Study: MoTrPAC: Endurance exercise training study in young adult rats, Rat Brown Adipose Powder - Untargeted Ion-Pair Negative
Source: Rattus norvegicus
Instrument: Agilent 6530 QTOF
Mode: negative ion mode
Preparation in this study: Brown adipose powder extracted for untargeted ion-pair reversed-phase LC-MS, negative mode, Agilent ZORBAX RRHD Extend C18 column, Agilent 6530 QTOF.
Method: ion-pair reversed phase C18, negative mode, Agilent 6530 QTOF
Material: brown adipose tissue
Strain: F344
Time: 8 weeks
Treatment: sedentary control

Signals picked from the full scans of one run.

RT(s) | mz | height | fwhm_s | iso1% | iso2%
519 | 678.159 | 2.4e3 | 5 | - | -
520 | 394.091 | 8.9e3 | 6 | 17 | 10
520 | 391.117 | 2.7e3 | 6 | 24 | -
520 | 594.972 | 2.3e3 | 14 | - | -
521 | 600.988 | 4.3e3 | 19 | - | -
522 | 855.225 | 6.6e3 | 7 | 40 | 20
522 | 130.944 | 4.0e3 | 25 | - | -
522 | 222.952 | 2.5e3 | 22 | - | -
524 | 161.913 | 3.8e3 | 21 | - | -
525 | 685.966 | 2.6e3 | 21 | - | -
526 | 869.214 | 4.4e3 | 7 | 36 | 14
528 | 1051.946 | 1.1e4 | 4 | 31 | 7
528 | 330.061 | 3.0e3 | 7 | - | -
528 | 1037.932 | 3.0e3 | 5 | - | -
529 | 143.991 | 4.1e3 | 21 | - | -
529 | 141.017 | 3.1e3 | 23 | - | -
530 | 219.978 | 3.6e3 | 21 | - | -
530 | 299.006 | 3.0e3 | 22 | - | -
532 | 59.014 | 3.9e3 | 12 | - | -
532 | 476.094 | 3.7e3 | 6 | 30 | 17
532 | 326.194 | 2.6e3 | 23 | - | -
533 | 217.003 | 6.6e3 | 19 | 9 | -
534 | 280.159 | 3.5e3 | 19 | - | -
536 | 225.927 | 3.9e3 | 17 | - | -
539 | 413.023 | 2.9e3 | 5 | - | -
539 | 124.984 | 2.7e3 | 26 | - | -
540 | 328.045 | 1.3e4 | 5 | 17 | -
540 | 582.191 | 1.2e4 | 5 | - | -
541 | 940.197 | 9.9e3 | 5 | 48 | 19
541 | 980.190 | 8.7e3 | 5 | 41 | 18
541 | 962.182 | 4.5e3 | 3 | - | -
541 | 1002.170 | 2.9e3 | 3 | - | -
542 | 649.096 | 1.3e4 | 10 | 31 | 21
542 | 844.358 | 3.2e3 | 8 | 58 | -
542 | 939.202 | 2.5e3 | 9 | - | -
543 | 711.070 | 1.1e4 | 10 | - | -
544 | 917.218 | 4.4e3 | 5 | 61 | -
544 | 482.103 | 2.3e3 | 6 | - | -
545 | 305.070 | 3.9e3 | 7 | 24 | -
545 | 1091.254 | 2.6e3 | 8 | 67 | -
545 | 713.072 | 2.5e3 | 9 | - | -
546 | 667.065 | 6.0e3 | 9 | 29 | 57
546 | 652.171 | 2.6e3 | 8 | - | -
547 | 1194.785 | 6.4e3 | 4 | 98 | -
547 | 773.197 | 4.4e3 | 6 | 35 | 26
547 | 1115.267 | 2.4e3 | 4 | - | -
547 | 683.109 | 2.3e3 | 5 | - | -
548 | 1007.240 | 1.0e4 | 5 | 40 | 27
549 | 485.102 | 1.0e4 | 6 | 23 | 14
549 | 576.105 | 7.4e3 | 5 | 30 | 14
549 | 1188.256 | 6.5e3 | 5 | 39 | 31
549 | 391.019 | 4.5e3 | 4 | - | -
549 | 1029.221 | 3.5e3 | 6 | 46 | 31
549 | 740.087 | 3.4e3 | 5 | - | -
549 | 671.077 | 3.0e3 | 6 | - | -
549 | 677.089 | 2.4e3 | 6 | - | -
550 | 117.019 | 1.4e4 | 6 | - | -
550 | 146.966 | 7.9e3 | 4 | - | -
550 | 279.010 | 4.2e3 | 5 | - | -
550 | 397.036 | 3.5e3 | 6 | - | -
550 | 272.995 | 3.3e3 | 5 | - | -
550 | 625.160 | 3.1e3 | 5 | 39 | -
551 | 1038.022 | 6.0e3 | 6 | 25 | -
552 | 1033.217 | 1.4e4 | 4 | 39 | -
552 | 338.066 | 7.2e3 | 6 | - | -
552 | 765.159 | 5.0e3 | 4 | - | -
552 | 976.195 | 2.6e3 | 6 | 46 | -
552 | 218.968 | 2.5e3 | 6 | - | -
553 | 350.037 | 7.4e3 | 5 | - | -
553 | 304.061 | 5.9e3 | 7 | 20 | -
553 | 1149.211 | 3.1e3 | 6 | 71 | -
553 | 1043.694 | 3.1e3 | 7 | - | -
553 | 938.179 | 3.0e3 | 7 | 67 | -
553 | 250.021 | 2.3e3 | 6 | - | -
554 | 1045.174 | 3.0e3 | 4 | - | -
554 | 1150.696 | 2.4e3 | 4 | 85 | -
555 | 959.647 | 1.2e4 | 6 | 26 | -
555 | 176.936 | 1.2e4 | 6 | - | -
555 | 192.018 | 1.1e4 | 6 | 9 | -
555 | 1065.665 | 8.9e3 | 6 | 18 | -
555 | 1171.185 | 8.9e3 | 6 | 24 | -
555 | 536.069 | 8.8e3 | 7 | 20 | -
555 | 1036.162 | 8.6e3 | 5 | 36 | -
555 | 629.135 | 8.2e3 | 7 | 25 | -
555 | 403.054 | 7.9e3 | 6 | 15 | -
555 | 960.148 | 7.0e3 | 6 | 19 | -
555 | 854.128 | 6.3e3 | 6 | 21 | -
555 | 564.064 | 6.0e3 | 7 | - | -
555 | 341.085 | 5.8e3 | 6 | - | -
555 | 970.638 | 5.4e3 | 6 | 61 | -
555 | 768.127 | 5.0e3 | 10 | 35 | -
555 | 923.102 | 4.9e3 | 6 | 26 | -
555 | 120.981 | 4.1e3 | 6 | - | -
555 | 1076.655 | 3.9e3 | 6 | - | -
555 | 232.011 | 3.4e3 | 10 | - | -
555 | 519.041 | 3.3e3 | 6 | - | -
555 | 309.954 | 3.3e3 | 9 | - | -
555 | 198.918 | 2.8e3 | 9 | - | -
555 | 308.004 | 2.5e3 | 5 | - | -
556 | 881.087 | 8.8e3 | 7 | 24 | 14
556 | 1092.121 | 8.4e3 | 7 | 35 | 21
556 | 1181.673 | 5.7e3 | 6 | 84 | -
556 | 295.007 | 3.8e3 | 9 | - | -
556 | 979.162 | 3.1e3 | 9 | 44 | -
556 | 718.149 | 2.9e3 | 7 | 32 | -
556 | 1073.154 | 2.7e3 | 9 | - | -
556 | 854.632 | 2.6e3 | 6 | 51 | -
556 | 1192.663 | 2.4e3 | 7 | 73 | -
557 | 887.100 | 1.3e4 | 8 | 29 | 6
557 | 399.046 | 1.1e4 | 6 | 13 | -
557 | 311.977 | 6.0e3 | 8 | - | -
557 | 670.050 | 5.9e3 | 9 | 21 | -
557 | 523.013 | 4.7e3 | 8 | - | -
557 | 1114.107 | 4.6e3 | 8 | 35 | 23
557 | 295.005 | 3.5e3 | 9 | - | -
557 | 903.069 | 3.2e3 | 6 | - | -
557 | 459.014 | 2.5e3 | 9 | - | -
558 | 676.064 | 9.2e3 | 7 | 20 | -
558 | 557.092 | 8.9e3 | 10 | - | -
558 | 1120.118 | 5.1e3 | 5 | 32 | -
558 | 909.080 | 3.7e3 | 5 | 40 | -
558 | 506.043 | 2.9e3 | 9 | - | -
558 | 181.947 | 2.8e3 | 7 | - | -
559 | 1057.192 | 1.0e4 | 5 | 33 | 11
559 | 163.937 | 4.0e3 | 8 | - | -
559 | 528.024 | 3.9e3 | 7 | - | -
559 | 761.043 | 2.5e3 | 5 | - | -
559 | 322.044 | 2.4e3 | 7 | - | -
560 | 846.157 | 1.4e4 | 5 | 34 | -
560 | 635.121 | 6.2e3 | 5 | 23 | -
560 | 1026.140 | 4.4e3 | 4 | - | -
560 | 1079.173 | 3.9e3 | 5 | - | -
560 | 124.984 | 3.0e3 | 6 | - | -
560 | 868.137 | 2.4e3 | 5 | - | -
561 | 815.105 | 1.4e4 | 4 | 26 | 14
561 | 798.065 | 1.3e4 | 5 | 25 | 9
561 | 698.118 | 1.0e4 | 5 | 29 | -
561 | 837.087 | 8.6e3 | 4 | 23 | -
561 | 146.966 | 6.6e3 | 4 | - | -
561 | 626.051 | 5.2e3 | 5 | - | -
561 | 1048.123 | 4.7e3 | 4 | 35 | 38
561 | 820.049 | 4.1e3 | 4 | - | -
561 | 1009.099 | 3.4e3 | 4 | - | -
561 | 987.117 | 2.6e3 | 4 | - | -
561 | 59.014 | 2.5e3 | 7 | - | -
562 | 1170.123 | 8.1e3 | 5 | 49 | -
562 | 1179.194 | 6.6e3 | 3 | 32 | -
562 | 689.046 | 4.8e3 | 5 | 31 | -
562 | 1192.104 | 3.8e3 | 4 | 54 | -
562 | 622.069 | 3.6e3 | 6 | - | -
563 | 1131.102 | 1.4e4 | 5 | 41 | 15
563 | 839.091 | 1.2e4 | 9 | - | -
563 | 133.014 | 1.0e4 | 6 | - | -
563 | 1153.084 | 6.1e3 | 4 | 43 | 20
563 | 672.008 | 3.7e3 | 8 | 24 | -
564 | 289.017 | 7.5e3 | 5 | - | -
565 | 707.016 | 6.2e3 | 8 | 27 | 11
565 | 704.041 | 3.0e3 | 7 | - | -
565 | 1010.075 | 2.7e3 | 4 | 46 | -
566 | 691.051 | 1.0e4 | 7 | 28 | 9
566 | 706.000 | 5.0e3 | 6 | - | -
566 | 861.074 | 4.1e3 | 9 | - | -
566 | 644.028 | 4.0e3 | 6 | 25 | -
566 | 798.012 | 3.3e3 | 10 | - | -
566 | 840.093 | 3.1e3 | 9 | 39 | -
567 | 713.033 | 1.2e4 | 9 | 25 | 9
567 | 1142.118 | 5.1e3 | 5 | 52 | -
567 | 953.137 | 4.0e3 | 8 | 53 | -
568 | 1015.096 | 1.0e4 | 5 | 42 | 21
568 | 803.104 | 8.4e3 | 5 | 33 | -
568 | 330.045 | 4.8e3 | 5 | - | -
568 | 1037.080 | 4.7e3 | 5 | 41 | 27
568 | 1164.102 | 3.0e3 | 5 | - | -
569 | 825.085 | 6.9e3 | 4 | - | -
569 | 408.015 | 6.8e3 | 6 | 32 | -
569 | 273.966 | 4.6e3 | 5 | - | -
569 | 524.112 | 4.4e3 | 6 | 20 | -
569 | 614.128 | 4.1e3 | 6 | 33 | -
569 | 196.023 | 2.8e3 | 7 | - | -
570 | 371.071 | 1.4e4 | 5 | - | -
570 | 259.019 | 9.9e3 | 6 | - | -
570 | 274.983 | 2.8e3 | 5 | - | -
570 | 456.050 | 2.8e3 | 5 | - | -
570 | 663.086 | 2.6e3 | 6 | - | -
570 | 363.034 | 2.5e3 | 6 | - | -
571 | 354.043 | 2.4e3 | 10 | - | -
571 | 281.000 | 2.4e3 | 7 | - | -
571 | 676.090 | 2.3e3 | 11 | 40 | -
572 | 698.123 | 1.2e4 | 6 | 28 | 8
573 | 720.106 | 2.5e3 | 6 | - | -
573 | 128.018 | 2.4e3 | 5 | - | -
574 | 514.324 | 5.3e3 | 5 | 38 | -
574 | 673.052 | 5.1e3 | 6 | 24 | -
574 | 695.035 | 2.8e3 | 5 | - | -
575 | 467.091 | 1.3e4 | 5 | 32 | -
576 | 703.062 | 5.6e3 | 4 | - | -
576 | 640.067 | 5.2e3 | 4 | - | -
576 | 725.045 | 2.5e3 | 4 | - | -
578 | 619.038 | 8.5e3 | 5 | - | -
579 | 955.047 | 1.0e4 | 4 | 31 | 21
